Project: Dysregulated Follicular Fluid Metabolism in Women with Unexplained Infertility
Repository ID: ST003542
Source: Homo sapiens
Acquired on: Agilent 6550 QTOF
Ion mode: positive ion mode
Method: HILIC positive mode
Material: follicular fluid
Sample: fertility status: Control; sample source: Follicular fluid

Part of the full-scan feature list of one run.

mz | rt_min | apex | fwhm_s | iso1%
681.357 | 13.45 | 1.6e3 | 35 | -
279.099 | 13.51 | 4.6e3 | 22 | -
349.073 | 13.51 | 2.4e3 | 188 | -
370.219 | 13.51 | 2.2e3 | 47 | -
136.084 | 13.51 | 2.1e3 | 57 | -
261.090 | 13.51 | 1.9e3 | 71 | -
267.125 | 13.57 | 4.1e3 | 166 | -
323.172 | 13.63 | 5.2e3 | 278 | -
460.260 | 13.63 | 3.3e3 | 71 | -
477.283 | 13.63 | 1.7e3 | 29 | -
200.137 | 13.63 | 1.6e3 | 39 | -
316.191 | 13.69 | 2.0e3 | 43 | -
206.098 | 13.69 | 1.8e3 | 43 | -
115.086 | 13.69 | 1.7e3 | 25 | -
375.122 | 13.75 | 2.0e3 | 50 | -
195.058 | 13.75 | 1.9e3 | 154 | -
266.119 | 13.81 | 1.1e4 | 54 | -
290.120 | 13.81 | 3.9e3 | 220 | -
194.083 | 13.81 | 3.1e3 | 428 | -
441.243 | 13.81 | 2.2e3 | 28 | -
252.100 | 13.81 | 2.2e3 | 227 | -
161.090 | 13.81 | 2.1e3 | 68 | -
287.131 | 13.81 | 2.0e3 | 212 | -
126.055 | 13.81 | 1.8e3 | 32 | -
474.239 | 13.87 | 2.8e3 | 71 | -
154.048 | 13.87 | 2.4e3 | 187 | -
448.221 | 13.87 | 2.2e3 | 416 | -
317.114 | 13.87 | 2.0e3 | 56 | -
215.001 | 13.87 | 1.9e3 | 107 | -
162.073 | 13.92 | 7.3e3 | 22 | -
144.064 | 13.92 | 7.2e3 | 25 | -
179.054 | 13.92 | 4.1e3 | 321 | -
341.190 | 13.92 | 2.6e3 | 506 | -
132.016 | 13.92 | 2.5e3 | 296 | -
273.153 | 13.92 | 1.7e3 | 43 | -
184.064 | 13.99 | 2.1e3 | 170 | -
502.226 | 13.99 | 1.9e3 | 25 | -
213.168 | 13.99 | 1.9e3 | 116 | -
318.145 | 14.05 | 4.9e3 | 694 | -
144.083 | 14.05 | 3.3e3 | 540 | -
566.300 | 14.05 | 2.4e3 | 384 | -
399.203 | 14.05 | 2.3e3 | 25 | -
317.191 | 14.05 | 2.0e3 | 46 | -
294.187 | 14.05 | 1.9e3 | 39 | -
367.168 | 14.10 | 7.1e3 | 579 | -
236.146 | 14.10 | 3.5e3 | 550 | -
378.203 | 14.10 | 2.2e3 | 261 | -
551.314 | 14.10 | 2.1e3 | 250 | -
334.999 | 14.10 | 1.8e3 | 64 | -
415.162 | 14.17 | 1.9e3 | 121 | -
292.100 | 14.23 | 5.5e3 | 49 | -
310.110 | 14.23 | 5.2e3 | 45 | -
540.289 | 14.23 | 2.8e3 | 416 | -
446.249 | 14.23 | 2.7e3 | 449 | -
274.091 | 14.23 | 2.5e3 | 28 | -
109.075 | 14.23 | 2.3e3 | 92 | -
507.286 | 14.28 | 2.6e3 | 333 | -
258.136 | 14.28 | 1.8e3 | 49 | -
260.095 | 14.34 | 3.7e3 | 523 | -
267.124 | 14.34 | 3.6e3 | 81 | -
333.179 | 14.34 | 3.4e3 | 539 | -
259.090 | 14.34 | 3.3e3 | 13 | -
101.070 | 14.34 | 2.4e3 | 13 | -
273.123 | 14.34 | 1.8e3 | 64 | -
305.145 | 14.40 | 4.6e3 | 24 | -
298.099 | 14.40 | 3.1e3 | 14 | -
176.098 | 14.40 | 2.8e3 | 17 | -
367.137 | 14.40 | 2.1e3 | 77 | -
596.337 | 14.40 | 2.1e3 | 349 | -
328.170 | 14.40 | 2.1e3 | 109 | -
242.122 | 14.40 | 1.9e3 | 28 | -
292.134 | 14.45 | 1.8e3 | 60 | -
418.175 | 14.45 | 1.5e3 | 45 | -
286.129 | 14.51 | 9.0e3 | 589 | -
287.104 | 14.51 | 2.8e3 | 489 | -
544.291 | 14.51 | 2.3e3 | 145 | -
296.172 | 14.51 | 2.0e3 | 52 | -
419.192 | 14.57 | 9.6e3 | 622 | -
240.089 | 14.57 | 3.9e3 | 479 | -
481.250 | 14.57 | 3.2e3 | 584 | -
339.160 | 14.62 | 4.3e3 | 270 | -
579.312 | 14.62 | 2.6e3 | 394 | -
581.294 | 14.62 | 2.5e3 | 406 | -
483.290 | 14.62 | 2.4e3 | 322 | -
362.211 | 14.62 | 2.3e3 | 155 | -
370.200 | 14.62 | 2.2e3 | 41 | -
554.298 | 14.62 | 2.0e3 | 67 | -
293.112 | 14.69 | 4.0e3 | 495 | -
495.289 | 14.69 | 2.7e3 | 85 | -
479.244 | 14.69 | 2.1e3 | 38 | -
345.163 | 14.69 | 1.9e3 | 121 | -
415.161 | 14.69 | 1.8e3 | 49 | -
432.190 | 14.69 | 1.6e3 | 32 | -
366.201 | 14.74 | 8.4e3 | 612 | -
395.196 | 14.74 | 3.7e3 | 339 | -
138.055 | 14.74 | 2.2e3 | 380 | -
481.278 | 14.74 | 2.0e3 | 49 | -
202.178 | 14.74 | 1.8e3 | 103 | -
236.091 | 14.80 | 5.2e3 | 56 | -
622.318 | 14.80 | 2.3e3 | 334 | -
376.225 | 14.80 | 2.3e3 | 342 | -
577.297 | 14.80 | 2.1e3 | 49 | -
121.074 | 14.80 | 2.0e3 | 91 | -
478.229 | 14.86 | 6.6e3 | 601 | -
293.185 | 14.86 | 2.5e3 | 409 | -
551.314 | 14.86 | 2.1e3 | 28 | -
580.331 | 14.86 | 1.7e3 | 49 | -
618.322 | 14.86 | 1.6e3 | 24 | -
205.078 | 14.92 | 1.1e4 | 18 | -
313.142 | 14.92 | 3.5e3 | 557 | -
396.225 | 14.92 | 3.3e3 | 67 | -
100.111 | 14.92 | 2.3e3 | 117 | -
533.307 | 14.92 | 2.0e3 | 50 | -
299.183 | 14.92 | 1.9e3 | 21 | -
210.092 | 14.92 | 1.9e3 | 43 | -
261.059 | 14.97 | 3.8e3 | 388 | -
370.197 | 14.97 | 2.4e3 | 25 | -
123.009 | 14.97 | 2.2e3 | 138 | -
215.094 | 14.97 | 1.7e3 | 42 | -
561.302 | 14.97 | 1.7e3 | 92 | -
219.101 | 15.04 | 3.2e3 | 106 | -
449.203 | 15.04 | 2.4e3 | 367 | -
378.202 | 15.04 | 2.2e3 | 49 | -
316.193 | 15.04 | 1.9e3 | 28 | -
442.247 | 15.04 | 1.8e3 | 28 | -
590.327 | 15.04 | 1.6e3 | 18 | -
141.035 | 15.10 | 4.2e3 | 339 | -
567.278 | 15.10 | 3.3e3 | 479 | -
447.259 | 15.10 | 1.9e3 | 95 | -
495.265 | 15.15 | 5.3e3 | 609 | -
192.121 | 15.15 | 4.4e3 | 557 | -
467.262 | 15.15 | 2.7e3 | 351 | -
328.175 | 15.15 | 2.1e3 | 39 | -
566.310 | 15.15 | 2.1e3 | 32 | -
120.081 | 15.15 | 2.1e3 | 46 | -
238.127 | 15.15 | 2.0e3 | 43 | -
251.033 | 15.22 | 6.8e3 | 512 | -
497.244 | 15.22 | 2.8e3 | 406 | -
582.322 | 15.22 | 2.6e3 | 410 | -
231.079 | 15.22 | 2.0e3 | 117 | -
209.137 | 15.22 | 1.9e3 | 110 | -
332.125 | 15.22 | 1.9e3 | 56 | -
389.146 | 15.22 | 1.7e3 | 71 | -
269.114 | 15.22 | 1.7e3 | 25 | -
254.142 | 15.28 | 4.7e3 | 672 | -
344.128 | 15.28 | 3.8e3 | 569 | -
420.194 | 15.28 | 3.1e3 | 587 | -
427.208 | 15.28 | 2.8e3 | 406 | -
278.107 | 15.28 | 2.3e3 | 121 | -
303.188 | 15.28 | 1.7e3 | 29 | -
406.153 | 15.33 | 1.1e4 | 444 | -
104.999 | 15.33 | 4.2e3 | 325 | -
111.010 | 15.33 | 3.9e3 | 332 | -
436.254 | 15.33 | 3.4e3 | 446 | -
273.123 | 15.33 | 1.9e3 | 46 | -
129.065 | 15.33 | 1.7e3 | 32 | -
465.239 | 15.39 | 4.3e3 | 591 | -
267.124 | 15.39 | 4.0e3 | 154 | -
104.016 | 15.39 | 3.2e3 | 325 | -
146.080 | 15.39 | 3.0e3 | 29 | -
477.190 | 15.39 | 2.7e3 | 495 | -
474.241 | 15.39 | 2.6e3 | 95 | -
389.182 | 15.39 | 2.5e3 | 395 | -
364.152 | 15.39 | 2.4e3 | 36 | -
606.323 | 15.39 | 2.1e3 | 281 | -
132.065 | 15.39 | 2.0e3 | 36 | -
526.301 | 15.39 | 1.9e3 | 36 | -
330.146 | 15.45 | 9.7e3 | 587 | 27
336.100 | 15.45 | 3.3e3 | 396 | -
483.260 | 15.45 | 2.7e3 | 577 | -
524.282 | 15.45 | 2.5e3 | 413 | -
552.285 | 15.45 | 1.9e3 | 92 | -
481.279 | 15.45 | 1.9e3 | 32 | -
311.123 | 15.51 | 3.6e3 | 29 | -
113.004 | 15.51 | 3.6e3 | 321 | -
189.122 | 15.51 | 3.5e3 | 491 | -
302.184 | 15.51 | 2.2e3 | 64 | -
375.122 | 15.51 | 1.9e3 | 116 | -
362.171 | 15.57 | 1.2e4 | 305 | -
407.225 | 15.57 | 6.0e3 | 123 | -
129.035 | 15.57 | 3.3e3 | 348 | -
412.254 | 15.57 | 2.4e3 | 356 | -
370.200 | 15.57 | 2.3e3 | 60 | -
217.088 | 15.63 | 4.4e3 | 343 | -
490.229 | 15.63 | 4.0e3 | 607 | -
509.305 | 15.63 | 2.8e3 | 493 | -
377.185 | 15.63 | 2.5e3 | 438 | -
233.118 | 15.63 | 2.3e3 | 326 | -
195.058 | 15.63 | 2.1e3 | 127 | -
287.131 | 15.63 | 2.0e3 | 106 | -
299.179 | 15.63 | 1.8e3 | 28 | -
200.072 | 15.63 | 1.7e3 | 102 | -
226.110 | 15.68 | 6.0e3 | 604 | -
440.220 | 15.68 | 4.5e3 | 580 | -
307.130 | 15.68 | 4.2e3 | 591 | -
261.125 | 15.68 | 2.9e3 | 245 | -
441.240 | 15.68 | 2.6e3 | 216 | -
384.230 | 15.68 | 2.0e3 | 113 | -
215.002 | 15.68 | 1.9e3 | 113 | -
130.086 | 15.68 | 1.9e3 | 50 | -
134.026 | 15.75 | 4.1e3 | 354 | -
479.236 | 15.75 | 2.4e3 | 43 | -
255.102 | 15.75 | 2.0e3 | 43 | -
533.306 | 15.75 | 1.9e3 | 42 | -
566.326 | 15.75 | 1.9e3 | 82 | -
561.302 | 15.75 | 1.7e3 | 43 | -
522.260 | 15.81 | 4.0e3 | 584 | -
463.237 | 15.81 | 3.2e3 | 143 | -
145.030 | 15.81 | 3.1e3 | 352 | -
242.123 | 15.81 | 2.0e3 | 42 | -
256.174 | 15.81 | 1.9e3 | 145 | -
363.099 | 15.81 | 1.8e3 | 17 | -
477.282 | 15.81 | 1.8e3 | 75 | -
254.103 | 15.86 | 8.6e3 | 587 | -
551.314 | 15.86 | 2.2e3 | 68 | -
396.181 | 15.86 | 2.2e3 | 39 | -
156.960 | 15.86 | 2.0e3 | 310 | -
269.114 | 15.86 | 1.7e3 | 39 | -
205.069 | 15.93 | 9.0e3 | 143 | -
496.242 | 15.93 | 8.8e3 | 594 | -
360.155 | 15.93 | 8.6e3 | 617 | -
353.190 | 15.93 | 8.6e3 | 609 | -
382.198 | 15.93 | 6.1e3 | 609 | -
273.089 | 15.93 | 5.3e3 | 463 | -
319.131 | 15.93 | 5.0e3 | 590 | -
396.225 | 15.93 | 3.2e3 | 39 | -
341.219 | 15.93 | 2.1e3 | 205 | -
488.213 | 15.93 | 2.1e3 | 284 | -
578.325 | 15.93 | 1.9e3 | 53 | -
442.245 | 15.93 | 1.7e3 | 25 | -
377.138 | 15.93 | 1.7e3 | 32 | -
451.220 | 15.99 | 1.2e4 | 598 | -
256.120 | 15.99 | 5.5e3 | 597 | -
436.225 | 15.99 | 2.9e3 | 450 | -
415.162 | 15.99 | 1.9e3 | 28 | -
580.333 | 15.99 | 1.9e3 | 46 | -
152.055 | 16.04 | 4.4e3 | 501 | -
401.182 | 16.04 | 4.2e3 | 617 | -
567.285 | 16.04 | 3.1e3 | 42 | -
179.071 | 16.04 | 2.7e3 | 117 | -
566.300 | 16.04 | 2.6e3 | 127 | -
331.091 | 16.04 | 2.1e3 | 114 | -
548.288 | 16.10 | 5.7e3 | 461 | 52
504.249 | 16.10 | 4.3e3 | 622 | -
407.156 | 16.10 | 3.3e3 | 402 | -
438.269 | 16.10 | 2.4e3 | 376 | -
376.226 | 16.10 | 2.2e3 | 57 | -
317.191 | 16.10 | 2.1e3 | 68 | -
252.099 | 16.10 | 1.9e3 | 96 | -
273.124 | 16.10 | 1.8e3 | 22 | -
253.145 | 16.16 | 4.3e3 | 53 | -
508.240 | 16.16 | 3.7e3 | 583 | -
290.071 | 16.16 | 3.5e3 | 483 | -
378.167 | 16.16 | 2.9e3 | 550 | -
495.290 | 16.16 | 2.7e3 | 28 | -
364.151 | 16.16 | 2.5e3 | 43 | -
370.184 | 16.16 | 2.4e3 | 36 | -
479.242 | 16.16 | 2.4e3 | 29 | -
248.109 | 16.16 | 2.2e3 | 36 | -
358.142 | 16.16 | 2.2e3 | 406 | -
418.177 | 16.16 | 1.8e3 | 25 | -
121.075 | 16.16 | 1.7e3 | 25 | -
266.119 | 16.22 | 1.1e4 | 182 | -
429.118 | 16.22 | 5.7e3 | 598 | -
188.090 | 16.22 | 5.6e3 | 376 | -
349.111 | 16.22 | 3.4e3 | 493 | -
357.166 | 16.22 | 3.3e3 | 554 | -
139.023 | 16.22 | 3.1e3 | 337 | -
509.273 | 16.22 | 2.7e3 | 493 | -
388.243 | 16.22 | 2.2e3 | 35 | -
420.231 | 16.22 | 2.1e3 | 74 | -
130.086 | 16.22 | 1.9e3 | 21 | -
112.049 | 16.28 | 8.0e3 | 509 | -
299.147 | 16.28 | 5.5e3 | 617 | -
295.164 | 16.28 | 5.1e3 | 619 | -
431.190 | 16.28 | 4.2e3 | 617 | -
334.140 | 16.28 | 3.7e3 | 604 | -
325.182 | 16.28 | 3.2e3 | 587 | -
340.154 | 16.28 | 3.1e3 | 543 | -
275.033 | 16.28 | 2.9e3 | 370 | -
399.205 | 16.28 | 2.5e3 | 152 | -
147.076 | 16.28 | 1.8e3 | 28 | -
162.054 | 16.34 | 9.0e3 | 321 | -
325.142 | 16.34 | 4.5e3 | 597 | -
301.120 | 16.34 | 3.2e3 | 203 | -
538.302 | 16.34 | 2.1e3 | 376 | -
349.211 | 16.40 | 4.1e3 | 576 | -
282.151 | 16.40 | 2.5e3 | 151 | -
502.226 | 16.40 | 2.0e3 | 117 | -
315.025 | 16.46 | 1.1e4 | 141 | -
381.185 | 16.46 | 6.4e3 | 284 | -
394.202 | 16.46 | 6.0e3 | 619 | -
409.243 | 16.46 | 3.8e3 | 44 | -
460.252 | 16.46 | 3.2e3 | 145 | -
312.163 | 16.46 | 3.1e3 | 582 | -
516.385 | 16.52 | 7.1e3 | 21 | -
251.085 | 16.52 | 6.9e3 | 71 | -
608.266 | 16.52 | 5.8e3 | 31 | -
233.082 | 16.52 | 4.6e3 | 497 | -
300.287 | 16.52 | 4.5e3 | 24 | -
267.114 | 16.52 | 3.6e3 | 44 | -
202.216 | 16.52 | 3.2e3 | 32 | -
432.274 | 16.52 | 3.1e3 | 547 | -
474.240 | 16.52 | 3.0e3 | 49 | -
318.297 | 16.52 | 2.8e3 | 25 | -
444.245 | 16.52 | 2.8e3 | 332 | -
218.210 | 16.52 | 2.6e3 | 60 | -
244.224 | 16.52 | 2.6e3 | 28 | -
288.251 | 16.52 | 2.4e3 | 21 | -
344.313 | 16.57 | 1.2e4 | 31 | 25
272.256 | 16.57 | 8.4e3 | 38 | -
232.074 | 16.57 | 7.4e3 | 18 | -
379.234 | 16.57 | 6.3e3 | 18 | -
356.349 | 16.57 | 6.2e3 | 21 | -
607.259 | 16.57 | 5.5e3 | 38 | -
486.287 | 16.57 | 3.5e3 | 85 | -
362.211 | 16.57 | 3.4e3 | 85 | -
114.126 | 16.57 | 3.1e3 | 443 | -
545.280 | 16.57 | 2.6e3 | 61 | -
326.375 | 16.64 | 1.2e4 | 27 | -
286.308 | 16.64 | 1.1e4 | 31 | 21
358.365 | 16.64 | 1.0e4 | 27 | -
372.344 | 16.64 | 7.0e3 | 21 | -
312.360 | 16.64 | 4.7e3 | 33 | -
263.075 | 16.64 | 4.6e3 | 79 | -
144.981 | 16.64 | 4.6e3 | 101 | -
254.245 | 16.64 | 4.0e3 | 34 | -
433.238 | 16.64 | 3.3e3 | 30 | -
264.099 | 16.64 | 3.3e3 | 61 | -
496.334 | 16.64 | 2.8e3 | 21 | -
257.022 | 16.70 | 4.8e3 | 453 | -
500.265 | 16.70 | 3.7e3 | 274 | -
263.881 | 16.70 | 3.3e3 | 24 | -
455.266 | 16.70 | 2.7e3 | 162 | -
425.264 | 16.75 | 1.1e4 | 18 | -
447.343 | 16.75 | 1.0e4 | 13 | -
511.336 | 16.75 | 8.3e3 | 18 | -
488.390 | 16.75 | 8.3e3 | 17 | -
327.250 | 16.75 | 8.2e3 | 13 | -
103.955 | 16.75 | 3.1e3 | 151 | -
447.224 | 16.75 | 2.9e3 | 607 | -
662.494 | 16.81 | 9.7e3 | 13 | -
729.583 | 16.81 | 9.0e3 | 13 | -
523.355 | 16.81 | 8.9e3 | 13 | 36
553.383 | 16.81 | 6.4e3 | 13 | -
300.198 | 16.81 | 3.1e3 | 160 | -
599.384 | 16.81 | 2.9e3 | 26 | -
544.452 | 16.86 | 9.9e3 | 13 | -
768.582 | 16.86 | 8.6e3 | 13 | -
456.241 | 16.86 | 3.0e3 | 273 | -
311.161 | 16.92 | 1.1e4 | 622 | -
809.644 | 16.92 | 7.8e3 | 23 | -
834.593 | 16.92 | 7.8e3 | 13 | -
794.598 | 16.92 | 7.6e3 | 16 | -
744.581 | 16.92 | 7.5e3 | 16 | -
749.509 | 16.92 | 6.8e3 | 37 | 44
836.607 | 16.92 | 6.7e3 | 12 | -
559.512 | 16.92 | 6.3e3 | 19 | -
281.292 | 16.92 | 3.6e3 | 30 | -
502.672 | 16.92 | 3.3e3 | 20 | -
134.070 | 16.92 | 3.2e3 | 79 | -
796.613 | 16.97 | 8.8e3 | 16 | 47
537.390 | 16.97 | 8.1e3 | 16 | -
296.211 | 16.97 | 7.7e3 | 54 | -
241.201 | 16.97 | 7.2e3 | 43 | -
746.600 | 16.97 | 6.1e3 | 12 | -
591.416 | 16.97 | 5.3e3 | 44 | -
551.319 | 16.97 | 4.0e3 | 40 | -
467.262 | 16.97 | 2.3e3 | 23 | -
721.500 | 17.02 | 1.1e4 | 16 | -
607.385 | 17.02 | 9.1e3 | 16 | 54
685.429 | 17.02 | 5.5e3 | 13 | -
587.543 | 17.02 | 5.2e3 | 16 | -
623.614 | 17.02 | 4.3e3 | 23 | -
772.611 | 17.02 | 3.9e3 | 16 | -
184.071 | 17.02 | 3.8e3 | 26 | -
600.514 | 17.07 | 8.1e3 | 16 | -
835.659 | 17.07 | 7.1e3 | 19 | 56
200.094 | 17.07 | 3.4e3 | 48 | -
824.648 | 17.07 | 3.4e3 | 13 | -
568.564 | 17.07 | 2.9e3 | 16 | -
323.194 | 17.07 | 2.9e3 | 23 | -
828.691 | 17.12 | 4.1e3 | 28 | -
363.173 | 17.12 | 3.4e3 | 637 | -
202.111 | 17.12 | 2.6e3 | 41 | -
332.161 | 17.19 | 8.6e3 | 681 | -
226.178 | 17.19 | 7.8e3 | 58 | -
522.592 | 17.19 | 7.6e3 | 76 | 38
494.561 | 17.19 | 5.2e3 | 83 | -
878.691 | 17.19 | 4.8e3 | 14 | -
339.194 | 17.19 | 4.7e3 | 742 | -
837.675 | 17.19 | 4.3e3 | 31 | -
654.561 | 17.19 | 3.6e3 | 14 | -
477.252 | 17.19 | 3.3e3 | 206 | -
550.623 | 17.19 | 2.7e3 | 14 | -
318.098 | 17.19 | 2.7e3 | 20 | -
682.591 | 17.24 | 1.1e4 | 18 | -
224.129 | 17.24 | 1.1e4 | 626 | -
469.130 | 17.24 | 7.5e3 | 27 | -
243.181 | 17.24 | 6.5e3 | 31 | -
